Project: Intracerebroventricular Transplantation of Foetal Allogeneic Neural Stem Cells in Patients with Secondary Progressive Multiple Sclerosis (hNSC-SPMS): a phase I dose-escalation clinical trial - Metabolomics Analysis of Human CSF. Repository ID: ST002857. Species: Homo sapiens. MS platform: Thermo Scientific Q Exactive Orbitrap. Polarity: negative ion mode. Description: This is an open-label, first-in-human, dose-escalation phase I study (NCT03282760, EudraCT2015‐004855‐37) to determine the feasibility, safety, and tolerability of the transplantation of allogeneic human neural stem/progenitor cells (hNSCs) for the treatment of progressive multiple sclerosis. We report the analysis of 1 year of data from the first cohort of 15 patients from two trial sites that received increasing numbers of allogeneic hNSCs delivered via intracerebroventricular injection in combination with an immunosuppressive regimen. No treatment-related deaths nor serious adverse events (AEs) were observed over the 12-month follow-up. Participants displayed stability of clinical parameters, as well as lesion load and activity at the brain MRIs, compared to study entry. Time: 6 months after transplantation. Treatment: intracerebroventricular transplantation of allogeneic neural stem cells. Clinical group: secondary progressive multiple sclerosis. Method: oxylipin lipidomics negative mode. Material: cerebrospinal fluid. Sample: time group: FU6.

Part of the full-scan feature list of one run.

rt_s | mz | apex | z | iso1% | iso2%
346 | 701.1664 | 2.2e5 | 1 | 57 | 31
346 | 522.3257 | 2.0e5 | 1 | 50 | 30
346 | 423.0094 | 1.7e5 | 1 | 24 | -
346 | 539.0929 | 1.4e5 | 1 | 35 | 26
346 | 347.0113 | 1.4e5 | 1 | 24 | -
346 | 465.0565 | 1.3e5 | 1 | 32 | -
346 | 710.1658 | 1.3e5 | 1 | 61 | 37
346 | 304.9644 | 1.2e5 | - | - | -
346 | 681.1514 | 8.2e4 | - | - | -
346 | 682.1506 | 6.9e4 | 1 | 67 | -
346 | 389.0586 | 5.9e4 | - | - | -
346 | 274.9719 | 5.7e4 | - | - | -
346 | 725.1774 | 4.8e4 | - | - | -
346 | 680.1549 | 4.7e4 | - | - | -
346 | 232.9243 | 4.2e4 | - | - | -
346 | 715.1823 | 4.1e4 | - | - | -
346 | 393.0172 | 3.9e4 | - | - | -
346 | 713.1638 | 3.9e4 | - | - | -
346 | 414.9979 | 3.5e4 | - | - | -
346 | 669.4599 | 2.9e4 | - | - | -
347 | 695.1660 | 1.6e5 | - | - | -
347 | 164.8208 | 1.4e5 | - | - | -
347 | 734.0654 | 1.3e5 | 1 | 37 | -
347 | 519.8541 | 1.0e5 | - | - | -
347 | 571.1118 | 6.6e4 | 1 | 53 | 64
347 | 739.1922 | 5.2e4 | - | - | -
347 | 415.0924 | 4.1e4 | - | - | -
347 | 453.0373 | 4.0e4 | - | - | -
347 | 301.0057 | 4.0e4 | - | - | -
347 | 312.5062 | 3.6e4 | - | - | -
347 | 612.7113 | 3.2e4 | - | - | -
347 | 754.1917 | 2.5e4 | - | - | -
347 | 642.0150 | 2.5e4 | - | - | -
347 | 317.0186 | 2.3e4 | - | - | -
347 | 507.0303 | 2.1e4 | - | - | -
347 | 519.8342 | 1.2e5 | 1 | 51 | 33
347 | 167.0192 | 1.1e5 | - | - | -
347 | 210.0658 | 8.5e4 | - | - | -
347 | 703.1420 | 7.1e4 | - | - | -
347 | 773.2042 | 5.1e4 | 1 | 67 | -
347 | 211.0458 | 5.0e4 | - | - | -
347 | 741.1920 | 3.4e4 | - | - | -
347 | 701.0745 | 3.0e4 | - | - | -
347 | 585.0996 | 2.5e4 | - | - | -
347 | 165.8160 | 2.5e4 | - | - | -
347 | 135.0300 | 2.2e4 | - | - | -
347 | 719.1496 | 2.8e5 | 1 | 72 | 92
347 | 224.0313 | 2.5e5 | - | - | -
347 | 164.8177 | 2.5e5 | - | - | -
347 | 756.1145 | 1.2e5 | - | - | -
347 | 222.6788 | 6.6e4 | - | - | -
347 | 238.6717 | 6.1e4 | - | - | -
347 | 746.1683 | 6.0e4 | 1 | 75 | 89
347 | 758.1151 | 5.4e4 | 1 | 64 | -
347 | 169.0336 | 5.0e4 | - | - | -
347 | 150.9878 | 4.4e4 | - | - | -
347 | 678.1259 | 3.3e4 | - | - | -
348 | 733.0655 | 2.9e5 | - | - | -
348 | 734.0954 | 2.6e5 | 1 | 60 | 40
348 | 165.2603 | 2.6e5 | - | - | -
348 | 240.0636 | 1.6e5 | - | - | -
348 | 421.1869 | 8.8e4 | - | - | -
348 | 491.9981 | 7.5e4 | - | - | -
348 | 226.0286 | 4.4e4 | - | - | -
348 | 599.0606 | 4.4e4 | - | - | -
348 | 587.5081 | 3.1e4 | - | - | -
348 | 172.0613 | 2.2e4 | - | - | -
348 | 490.9967 | 1.3e5 | - | - | -
348 | 492.9955 | 3.6e4 | - | - | -
348 | 323.2205 | 2.8e4 | - | - | -
348 | 179.0193 | 2.7e4 | - | - | -
348 | 491.3594 | 2.6e4 | - | - | -
348 | 127.0137 | 2.1e4 | - | - | -
348 | 255.2328 | 2.0e5 | 1 | 24 | -
348 | 757.1140 | 6.2e4 | - | - | -
348 | 403.3062 | 4.4e4 | - | - | -
349 | 447.0644 | 1.2e5 | 1 | 35 | -
349 | 281.2487 | 7.3e4 | - | - | -
349 | 283.2643 | 4.3e4 | - | - | -
349 | 123.0381 | 2.4e4 | - | - | -
349 | 667.1420 | 1.6e5 | - | - | -
349 | 685.1521 | 1.4e5 | 1 | 59 | 56
349 | 721.1256 | 9.4e4 | 1 | 70 | 82
349 | 668.1421 | 1.2e5 | - | - | -
349 | 283.0860 | 6.5e4 | - | - | -
349 | 206.9964 | 5.0e4 | - | - | -
350 | 715.1262 | 2.0e5 | 1 | 60 | 19
350 | 793.1694 | 1.2e5 | 1 | 71 | 102
350 | 762.1512 | 1.1e5 | 1 | 53 | 31
350 | 223.3760 | 1.1e5 | - | - | -
350 | 239.4458 | 9.2e4 | - | - | -
350 | 463.0596 | 4.0e4 | - | - | -
350 | 729.0878 | 2.4e4 | - | - | -
350 | 625.1488 | 2.2e5 | 1 | 61 | 37
350 | 579.0700 | 1.6e5 | 1 | 56 | 32
350 | 797.1273 | 1.5e5 | 1 | 65 | 79
350 | 761.1503 | 1.3e5 | - | - | -
350 | 581.1050 | 6.1e4 | - | - | -
350 | 222.6836 | 5.0e4 | - | - | -
350 | 227.0218 | 5.0e4 | - | - | -
